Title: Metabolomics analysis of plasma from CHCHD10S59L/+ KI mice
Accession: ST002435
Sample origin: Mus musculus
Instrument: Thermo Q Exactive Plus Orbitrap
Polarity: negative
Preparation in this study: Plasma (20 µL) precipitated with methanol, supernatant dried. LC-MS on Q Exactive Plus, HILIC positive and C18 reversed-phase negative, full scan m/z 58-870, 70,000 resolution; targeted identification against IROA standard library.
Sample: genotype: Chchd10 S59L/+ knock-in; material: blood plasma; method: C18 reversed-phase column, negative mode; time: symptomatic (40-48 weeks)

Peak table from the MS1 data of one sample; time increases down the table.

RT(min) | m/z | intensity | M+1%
1.17 | 207.931 | 4.7e5 | -
1.17 | 255.060 | 3.2e5 | -
1.17 | 417.928 | 2.1e5 | -
1.17 | 99.924 | 6.3e5 | -
1.17 | 460.923 | 3.6e5 | -
1.17 | 381.969 | 2.1e5 | -
1.17 | 164.926 | 1.8e5 | -
1.17 | 271.034 | 1.5e5 | -
1.18 | 329.040 | 9.1e5 | -
1.18 | 379.972 | 7.1e5 | -
1.18 | 111.019 | 6.6e5 | -
1.18 | 116.034 | 4.5e5 | -
1.18 | 360.999 | 4.4e5 | -
1.18 | 288.998 | 2.4e5 | -
1.18 | 710.980 | 2.3e5 | -
1.18 | 451.925 | 3.5e5 | -
1.18 | 724.976 | 3.5e5 | -
1.18 | 453.923 | 3.3e5 | -
1.18 | 157.061 | 2.8e5 | -
1.18 | 329.030 | 2.3e5 | -
1.18 | 235.082 | 1.5e5 | -
1.19 | 630.993 | 4.6e5 | -
1.19 | 212.023 | 2.7e5 | -
1.19 | 131.034 | 2.4e5 | -
1.19 | 441.926 | 1.8e5 | -
1.19 | 322.864 | 1.7e5 | -
1.19 | 225.062 | 1.5e5 | -
1.19 | 674.041 | 3.9e5 | -
1.19 | 213.889 | 3.8e5 | -
1.19 | 259.951 | 2.3e5 | -
1.19 | 547.151 | 2.3e5 | -
1.19 | 412.991 | 2.2e5 | -
1.19 | 659.072 | 2.0e5 | -
1.19 | 320.867 | 1.9e5 | -
1.19 | 275.018 | 1.9e5 | -
1.19 | 115.039 | 1.8e5 | -
1.19 | 126.904 | 1.6e5 | -
1.20 | 672.064 | 3.9e5 | -
1.20 | 415.067 | 3.7e5 | -
1.20 | 215.886 | 3.1e5 | -
1.20 | 113.023 | 2.3e5 | -
1.20 | 251.928 | 2.2e5 | -
1.20 | 333.004 | 6.9e5 | -
1.20 | 216.070 | 6.4e5 | -
1.20 | 393.008 | 3.7e5 | -
1.20 | 161.008 | 3.6e5 | -
1.20 | 331.995 | 2.0e5 | -
1.20 | 348.006 | 2.0e5 | -
1.21 | 119.034 | 4.2e5 | -
1.21 | 581.089 | 2.7e5 | -
1.21 | 314.070 | 1.9e5 | -
1.21 | 137.986 | 2.1e5 | -
1.21 | 79.956 | 1.5e5 | -
1.21 | 132.899 | 1.0e6 | -
1.21 | 184.985 | 8.0e5 | -
1.21 | 100.925 | 2.7e5 | -
1.21 | 373.010 | 2.5e5 | -
1.21 | 201.038 | 2.4e5 | -
1.21 | 463.098 | 1.9e5 | -
1.22 | 234.081 | 8.9e5 | -
1.22 | 393.012 | 8.2e5 | 23
1.22 | 687.003 | 7.1e5 | 36
1.22 | 692.006 | 3.4e5 | -
1.22 | 231.967 | 2.6e5 | -
1.22 | 87.924 | 1.7e5 | -
1.22 | 100.932 | 1.7e5 | -
1.22 | 131.009 | 1.6e5 | -
1.22 | 658.069 | 8.0e5 | -
1.22 | 138.970 | 2.8e5 | -
1.22 | 145.097 | 1.5e5 | -
1.23 | 646.087 | 2.2e5 | -
1.23 | 90.029 | 2.1e5 | -
1.23 | 179.019 | 1.9e5 | -
1.23 | 185.948 | 1.8e5 | -
1.23 | 91.027 | 1.1e6 | -
1.23 | 241.974 | 2.3e5 | -
1.24 | 88.038 | 4.3e5 | -
1.24 | 72.992 | 3.7e5 | -
1.24 | 103.002 | 3.3e5 | -
1.24 | 233.030 | 3.0e5 | -
1.24 | 182.012 | 1.9e5 | -
1.25 | 113.925 | 6.9e5 | -
1.25 | 186.045 | 4.9e5 | -
1.25 | 207.051 | 3.4e5 | -
1.25 | 445.581 | 2.4e5 | -
1.25 | 291.217 | 9.6e5 | -
1.25 | 244.968 | 5.3e5 | -
1.25 | 430.078 | 2.7e5 | -
1.25 | 207.014 | 2.5e5 | -
1.25 | 171.077 | 2.3e5 | -
1.25 | 607.133 | 2.1e5 | -
1.25 | 641.091 | 8.4e5 | -
1.25 | 104.927 | 7.1e5 | -
1.25 | 187.072 | 6.4e5 | -
1.25 | 179.055 | 2.9e5 | -
1.25 | 145.923 | 1.9e5 | -
1.26 | 165.040 | 8.5e5 | -
1.26 | 389.061 | 6.2e5 | -
1.26 | 416.963 | 2.7e5 | -
1.26 | 78.971 | 2.4e5 | -
1.26 | 58.004 | 2.3e5 | -
1.26 | 60.595 | 2.1e5 | -
1.26 | 118.997 | 1.7e5 | -
1.26 | 163.024 | 4.0e5 | -
1.26 | 221.030 | 2.8e5 | -
1.26 | 59.011 | 2.7e5 | -
1.26 | 290.944 | 2.2e5 | -
1.27 | 67.274 | 2.1e5 | -
1.28 | 117.018 | 1.7e5 | -
1.29 | 88.039 | 8.2e5 | -
1.29 | 640.097 | 5.8e5 | -
1.29 | 173.056 | 2.7e5 | -
1.29 | 642.093 | 2.7e5 | -
1.29 | 418.964 | 3.8e5 | -
1.29 | 534.135 | 3.2e5 | -
1.29 | 86.023 | 2.8e5 | -
1.29 | 59.012 | 2.6e5 | -
1.29 | 291.476 | 3.0e5 | -
1.29 | 58.003 | 2.4e5 | -
1.30 | 157.097 | 5.4e5 | -
1.30 | 143.082 | 4.2e5 | -
1.30 | 86.023 | 3.1e5 | -
1.30 | 291.731 | 2.6e5 | -
1.30 | 740.258 | 2.5e5 | -
1.30 | 179.019 | 2.4e5 | -
1.31 | 75.007 | 8.8e5 | -
1.31 | 203.103 | 6.4e5 | -
1.31 | 147.029 | 6.0e5 | -
1.31 | 209.030 | 5.7e5 | -
1.31 | 117.918 | 5.2e5 | -
1.31 | 167.020 | 4.6e5 | -
1.31 | 174.040 | 4.6e5 | -
1.31 | 691.003 | 4.2e5 | -
1.31 | 133.923 | 3.5e5 | -
1.31 | 628.094 | 3.0e5 | -
1.31 | 645.091 | 2.5e5 | -
1.31 | 105.018 | 1.8e5 | -
1.31 | 290.691 | 3.2e5 | -
1.31 | 160.024 | 2.5e5 | -
1.31 | 111.008 | 1.9e5 | -
1.32 | 285.074 | 3.1e5 | -
1.32 | 171.077 | 2.5e5 | -
1.32 | 300.006 | 1.0e6 | -
1.32 | 159.113 | 9.6e5 | -
1.32 | 459.113 | 6.9e5 | -
1.32 | 635.095 | 5.1e5 | -
1.32 | 632.092 | 4.7e5 | -
1.32 | 274.077 | 3.7e5 | -
1.32 | 586.183 | 2.5e5 | -
1.32 | 157.061 | 2.2e5 | -
1.32 | 72.896 | 1.7e5 | -
1.33 | 459.067 | 6.2e5 | -
1.33 | 646.087 | 3.9e5 | -
1.34 | 88.039 | 6.8e5 | -
1.34 | 662.100 | 2.7e5 | -
1.34 | 86.023 | 2.5e5 | -
1.35 | 622.134 | 2.8e5 | -
1.35 | 343.827 | 2.0e5 | -
1.36 | 627.092 | 9.0e5 | -
1.36 | 606.161 | 6.0e5 | 33
1.36 | 186.113 | 2.8e5 | -
1.36 | 608.092 | 2.5e5 | -
1.36 | 100.932 | 1.5e5 | -
1.37 | 393.014 | 7.9e5 | -
1.37 | 88.039 | 7.3e5 | -
1.37 | 59.012 | 2.1e5 | -
1.37 | 114.054 | 1.9e5 | -
1.37 | 100.925 | 1.7e5 | -
1.38 | 390.055 | 4.6e5 | -
1.38 | 226.976 | 2.8e5 | -
1.38 | 415.964 | 2.6e5 | -
1.38 | 78.958 | 2.5e5 | -
1.38 | 586.183 | 2.0e5 | -
1.38 | 166.974 | 1.8e5 | -
1.38 | 661.098 | 9.5e5 | -
1.38 | 113.925 | 8.9e5 | -
1.38 | 644.089 | 7.6e5 | -
1.38 | 125.023 | 1.7e5 | -
1.38 | 418.964 | 3.8e5 | -
1.38 | 628.093 | 2.7e5 | -
1.38 | 231.062 | 1.8e5 | -
1.38 | 98.955 | 1.6e5 | -
1.39 | 685.004 | 2.4e5 | -
1.39 | 642.093 | 2.0e5 | -
1.39 | 190.035 | 2.0e5 | -
1.39 | 373.009 | 4.4e5 | -
1.39 | 607.133 | 3.3e5 | -
1.39 | 412.965 | 2.6e5 | -
1.39 | 659.072 | 2.6e5 | -
1.39 | 217.016 | 2.0e5 | -
1.39 | 215.009 | 1.9e5 | -
1.40 | 697.001 | 1.7e5 | -
1.40 | 88.987 | 3.2e5 | -
1.42 | 291.212 | 4.5e5 | -
1.42 | 226.976 | 1.6e5 | -
1.42 | 692.062 | 2.2e5 | -
1.43 | 129.018 | 5.0e5 | -
1.43 | 88.038 | 2.5e5 | -
1.43 | 341.002 | 2.4e5 | -
1.43 | 135.030 | 1.7e5 | -
1.43 | 344.162 | 1.6e5 | -
1.43 | 674.042 | 3.4e5 | -
1.43 | 100.932 | 1.8e5 | -
1.44 | 203.067 | 2.1e5 | -
1.44 | 688.006 | 1.8e5 | -
1.44 | 173.008 | 5.9e5 | -
1.44 | 580.142 | 1.7e5 | -
1.45 | 118.926 | 4.4e5 | -
1.45 | 101.023 | 4.3e5 | -
1.45 | 145.923 | 2.0e5 | -
1.45 | 193.023 | 7.1e5 | -
1.45 | 314.070 | 3.0e5 | -
1.45 | 390.054 | 2.5e5 | -
1.45 | 85.028 | 2.2e5 | -
1.45 | 416.963 | 2.0e5 | -
1.46 | 351.998 | 8.8e5 | -
1.46 | 135.970 | 3.6e5 | -
1.46 | 692.006 | 2.7e5 | -
1.46 | 538.084 | 2.1e5 | -
1.46 | 225.061 | 1.6e5 | -
1.46 | 417.965 | 1.5e5 | -
1.46 | 691.059 | 7.5e5 | -
1.46 | 105.018 | 2.1e5 | -
1.46 | 445.981 | 1.8e5 | -
1.46 | 289.938 | 1.7e5 | -
1.47 | 329.031 | 4.2e5 | -
1.47 | 547.151 | 1.6e5 | -
1.47 | 184.954 | 5.1e5 | -
1.47 | 141.066 | 1.6e5 | -
1.48 | 351.057 | 3.7e5 | -
1.48 | 71.012 | 2.6e5 | -
1.49 | 132.899 | 3.1e5 | -
1.49 | 100.925 | 1.6e5 | -
1.50 | 645.089 | 9.5e5 | -
1.50 | 348.999 | 6.6e5 | -
1.50 | 111.019 | 2.6e5 | -
1.51 | 647.086 | 5.3e5 | 36
1.51 | 699.003 | 1.7e5 | -
1.51 | 175.072 | 5.7e5 | -
1.51 | 116.034 | 5.1e5 | -
1.51 | 118.926 | 4.5e5 | -
1.52 | 458.110 | 3.7e5 | -
1.52 | 333.004 | 3.5e5 | -
1.52 | 157.900 | 9.7e5 | -
1.52 | 699.998 | 3.2e5 | -
1.52 | 701.996 | 2.1e5 | -
1.52 | 78.958 | 1.8e5 | -
1.52 | 497.920 | 1.8e5 | -
1.52 | 374.979 | 1.6e5 | -
1.53 | 698.000 | 5.0e5 | -
1.53 | 283.995 | 2.5e5 | -
1.53 | 113.023 | 2.1e5 | -
1.53 | 680.003 | 1.5e5 | -
1.53 | 411.983 | 2.9e5 | -
1.53 | 461.926 | 2.0e5 | -
1.53 | 118.932 | 1.9e5 | -
1.53 | 587.083 | 1.7e5 | -
1.54 | 114.933 | 8.0e5 | -
1.54 | 157.061 | 3.4e5 | -
1.54 | 443.921 | 6.2e5 | -
1.54 | 214.849 | 2.4e5 | -
1.55 | 357.997 | 4.0e5 | -
1.55 | 216.846 | 2.2e5 | -
1.55 | 193.839 | 8.2e5 | -
1.55 | 195.837 | 3.5e5 | -
1.55 | 265.944 | 2.0e5 | -
1.55 | 197.835 | 2.0e5 | -
1.56 | 216.853 | 2.6e5 | -
1.56 | 310.097 | 2.4e5 | -
1.56 | 546.012 | 1.8e5 | -
1.56 | 172.829 | 1.1e6 | -
1.56 | 191.842 | 7.9e5 | -
1.56 | 255.060 | 2.5e5 | -
1.56 | 714.009 | 1.9e5 | -
1.56 | 288.121 | 1.7e5 | -
1.57 | 355.126 | 1.8e5 | -
1.57 | 174.828 | 4.5e5 | -
1.58 | 118.926 | 4.3e5 | -
1.58 | 229.047 | 5.5e5 | -
1.58 | 331.996 | 3.6e5 | -
1.59 | 176.825 | 1.7e5 | -
1.60 | 460.923 | 9.8e5 | -
1.60 | 286.993 | 2.7e5 | -
1.60 | 71.012 | 4.2e5 | -
1.60 | 145.013 | 3.4e5 | -
1.60 | 381.006 | 3.0e5 | -
1.60 | 277.842 | 1.8e5 | -
1.60 | 118.932 | 1.5e5 | -
1.60 | 220.814 | 2.8e5 | -
1.60 | 321.967 | 2.3e5 | -
1.60 | 275.846 | 1.8e5 | -
1.61 | 118.926 | 4.7e5 | -
1.61 | 272.958 | 2.8e5 | -
1.61 | 218.817 | 2.5e5 | -
1.61 | 351.016 | 2.3e5 | -
1.61 | 352.014 | 2.2e5 | -
1.61 | 288.877 | 7.6e5 | 8
1.62 | 367.011 | 9.4e5 | -
1.62 | 371.001 | 5.9e5 | -
1.62 | 292.872 | 2.5e5 | -
1.63 | 144.923 | 7.7e5 | -
1.64 | 227.960 | 4.5e5 | -
1.64 | 331.072 | 5.1e5 | 12
1.64 | 118.926 | 4.1e5 | -
1.64 | 358.047 | 2.2e5 | -
1.64 | 155.865 | 1.8e5 | -
1.65 | 368.010 | 8.6e5 | -
1.65 | 275.010 | 6.0e5 | -
1.65 | 292.926 | 1.6e5 | -
1.65 | 278.018 | 1.6e5 | -
1.65 | 301.026 | 1.6e5 | -
1.65 | 130.086 | 6.3e5 | 8
1.65 | 216.944 | 6.0e5 | -
1.65 | 153.868 | 2.9e5 | -
1.65 | 287.958 | 1.9e5 | -
1.65 | 321.016 | 1.7e5 | -
1.66 | 73.028 | 9.1e5 | -
1.66 | 290.929 | 2.2e5 | -
1.66 | 347.031 | 2.1e5 | -
1.67 | 99.007 | 3.3e5 | -
1.67 | 241.884 | 7.4e5 | -
1.67 | 261.942 | 6.9e5 | -
1.68 | 277.861 | 6.3e5 | -
1.68 | 279.858 | 5.9e5 | -
1.68 | 251.913 | 2.6e5 | -
1.68 | 281.855 | 2.2e5 | -
1.68 | 243.881 | 4.2e5 | -
1.68 | 118.926 | 4.2e5 | -
1.68 | 185.056 | 3.3e5 | -
1.68 | 159.893 | 1.8e5 | -
1.69 | 233.947 | 3.7e5 | -
1.69 | 196.028 | 2.4e5 | -
1.69 | 201.802 | 3.0e5 | -
1.69 | 160.061 | 1.9e5 | -
1.70 | 254.982 | 4.7e5 | 10
1.70 | 257.819 | 5.0e5 | -
1.72 | 160.841 | 3.1e5 | -
1.72 | 90.026 | 2.5e5 | -
1.72 | 255.822 | 5.3e5 | -
1.72 | 163.846 | 2.3e5 | -
1.72 | 215.886 | 1.9e5 | -
1.73 | 99.925 | 6.0e5 | -
1.73 | 118.926 | 4.3e5 | -
1.73 | 162.838 | 3.1e5 | -
1.73 | 123.901 | 2.0e5 | -
1.73 | 295.005 | 1.9e5 | -
1.73 | 259.816 | 1.6e5 | -
1.73 | 356.007 | 3.8e5 | -
1.74 | 162.893 | 2.5e5 | -
1.74 | 161.849 | 2.3e5 | -
1.74 | 210.019 | 2.0e5 | -
1.74 | 199.899 | 1.6e5 | -
1.75 | 217.865 | 3.9e5 | -
1.75 | 124.006 | 2.1e5 | -
1.75 | 235.072 | 1.9e5 | 21
1.75 | 122.893 | 5.4e5 | -
1.75 | 157.862 | 4.7e5 | -
1.75 | 159.859 | 2.7e5 | -
1.76 | 225.897 | 7.5e5 | -
1.76 | 118.926 | 4.0e5 | -
1.76 | 209.833 | 3.8e5 | -
1.76 | 219.845 | 1.9e5 | -
1.76 | 125.872 | 1.9e5 | -
1.76 | 439.928 | 1.5e5 | -
1.76 | 124.890 | 1.8e5 | -
1.76 | 390.988 | 1.6e5 | -
1.76 | 309.857 | 1.5e5 | -
1.77 | 179.936 | 2.7e5 | -
1.77 | 90.932 | 2.6e5 | -
1.77 | 356.112 | 8.1e5 | 14
1.78 | 188.056 | 8.4e5 | 9
1.78 | 143.034 | 1.7e5 | -
1.78 | 160.892 | 1.6e5 | -
1.78 | 103.919 | 9.2e5 | 3
1.80 | 261.851 | 4.8e5 | -
1.80 | 290.089 | 3.0e5 | -
1.80 | 197.902 | 4.3e5 | -
1.81 | 99.925 | 5.6e5 | -
1.81 | 227.894 | 2.6e5 | -
1.82 | 118.926 | 3.9e5 | -
1.83 | 342.120 | 3.4e5 | 19
1.85 | 279.039 | 2.5e5 | -
1.85 | 387.985 | 1.5e5 | -
1.85 | 215.868 | 5.7e5 | -
1.85 | 289.068 | 3.7e5 | 13
1.86 | 118.926 | 3.6e5 | -
1.86 | 233.931 | 3.3e5 | -
1.87 | 352.854 | 6.8e5 | -
1.87 | 147.029 | 1.6e5 | -
1.89 | 118.926 | 3.9e5 | -
1.89 | 156.894 | 1.6e5 | -
1.91 | 259.999 | 7.0e5 | 8
1.91 | 171.027 | 3.5e5 | -
1.91 | 245.983 | 2.1e5 | -
1.91 | 245.967 | 1.8e5 | -
1.92 | 237.934 | 8.3e5 | -
1.92 | 239.931 | 2.6e5 | -
1.92 | 364.890 | 2.5e5 | -
1.92 | 273.888 | 2.0e5 | -
1.92 | 253.919 | 3.2e5 | -
